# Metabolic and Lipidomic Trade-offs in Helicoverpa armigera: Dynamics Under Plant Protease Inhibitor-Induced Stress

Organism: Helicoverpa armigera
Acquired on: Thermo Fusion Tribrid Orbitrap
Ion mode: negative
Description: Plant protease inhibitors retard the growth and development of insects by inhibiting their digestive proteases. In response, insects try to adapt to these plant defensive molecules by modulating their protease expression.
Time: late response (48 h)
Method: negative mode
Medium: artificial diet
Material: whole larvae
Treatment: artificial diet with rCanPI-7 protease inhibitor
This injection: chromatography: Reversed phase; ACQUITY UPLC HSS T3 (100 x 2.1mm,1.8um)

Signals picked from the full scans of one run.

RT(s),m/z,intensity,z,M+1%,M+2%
126,493.1738,1.1e4,-,-,-
126,394.8912,1.1e4,-,-,-
126,425.1863,1.1e4,-,-,-
128,529.2813,8.5e4,1,40,-
128,546.2842,3.7e4,1,33,-
128,517.2516,3.3e4,-,-,-
128,461.1597,3.0e4,-,-,-
128,438.1355,2.9e4,-,-,-
128,625.3759,2.0e4,-,-,-
128,406.2357,1.9e4,-,-,-
128,310.9312,1.7e4,-,-,-
128,611.3230,1.6e4,-,-,-
128,338.1979,1.3e4,-,-,-
128,501.2242,1.3e4,-,-,-
128,707.4689,1.2e4,-,-,-
128,546.2720,1.0e4,-,-,-
128,622.4419,1.0e4,-,-,-
130,608.3217,9.2e4,1,34,-
130,588.3318,3.4e4,-,-,-
130,438.2637,2.7e4,-,-,-
130,314.2341,2.5e4,-,-,-
132,814.5626,6.9e4,1,61,-
132,694.2907,6.2e4,1,48,-
132,500.2791,5.0e4,1,25,-
132,993.5972,5.0e4,-,-,-
132,578.3110,3.3e4,-,-,-
132,1114.6243,1.7e4,1,47,-
134,844.5188,7.5e4,1,41,-
134,1039.6032,7.2e4,1,38,-
134,648.2940,5.9e4,-,-,-
134,900.6105,5.7e4,1,48,-
134,1057.6499,3.7e4,-,-,-
134,832.5478,2.2e4,-,-,-
135,560.3751,8.3e4,-,-,-
135,565.2905,5.7e4,-,-,-
135,473.2089,5.2e4,-,-,-
135,608.3576,4.1e4,-,-,-
135,969.5980,3.6e4,1,55,-
135,802.4720,2.2e4,-,-,-
135,710.2635,1.7e4,-,-,-
135,951.5501,1.5e4,-,-,-
135,1090.6264,1.2e4,-,-,-
137,1116.6395,9.2e4,1,63,21
137,858.5639,7.0e4,1,68,-
137,476.2377,6.4e4,-,-,-
137,562.3237,5.8e4,-,-,-
137,594.3438,5.0e4,-,-,-
137,1073.6368,4.4e4,1,50,-
137,997.5568,3.4e4,1,39,-
137,576.2046,3.3e4,-,-,-
137,606.3432,3.0e4,-,-,-
137,1045.6508,2.2e4,-,-,-
137,678.3111,1.9e4,-,-,-
139,564.2394,3.2e4,-,-,-
139,616.3042,2.4e4,-,-,-
139,636.3531,2.0e4,-,-,-
139,1125.5722,1.7e4,-,-,-
139,248.9029,1.6e4,-,-,-
139,599.3234,1.3e4,-,-,-
139,270.9161,1.2e4,-,-,-
140,588.3076,9.6e4,1,25,-
140,476.2434,8.9e4,1,50,-
140,564.2860,8.0e4,-,-,-
140,476.3238,5.9e4,-,-,-
140,564.3894,5.4e4,-,-,-
140,476.2278,4.4e4,-,-,-
140,476.3297,3.7e4,-,-,-
140,602.3216,2.5e4,-,-,-
140,631.3495,2.3e4,-,-,-
140,770.4641,2.2e4,-,-,-
140,505.2595,2.0e4,-,-,-
140,564.4546,1.8e4,-,-,-
142,1092.6427,8.2e4,1,64,21
142,1074.5930,8.0e4,1,46,-
142,479.2961,5.5e4,-,-,-
142,560.2459,5.3e4,-,-,-
142,846.5651,4.9e4,1,62,-
142,483.2726,4.6e4,-,-,-
142,476.1741,3.7e4,-,-,-
142,476.3641,2.4e4,-,-,-
142,476.3471,2.3e4,-,-,-
142,1076.6471,1.2e4,-,-,-
142,415.2262,1.2e4,-,-,-
144,473.2182,2.9e4,-,-,-
146,777.5779,2.3e4,-,-,-
147,613.3401,1.0e5,1,46,-
147,599.3617,6.4e4,1,46,-
147,492.3094,4.9e4,-,-,-
147,1004.6192,4.1e4,1,61,27
147,476.2326,3.9e4,-,-,-
147,1101.6479,3.8e4,1,70,30
147,426.2696,3.5e4,-,-,-
147,645.3662,2.4e4,-,-,-
147,407.3225,2.3e4,-,-,-
147,930.5866,2.2e4,-,-,-
147,733.4861,2.0e4,-,-,-
147,476.3881,1.6e4,-,-,-
147,508.2193,1.5e4,-,-,-
147,547.3074,1.4e4,-,-,-
147,855.5531,1.4e4,-,-,-
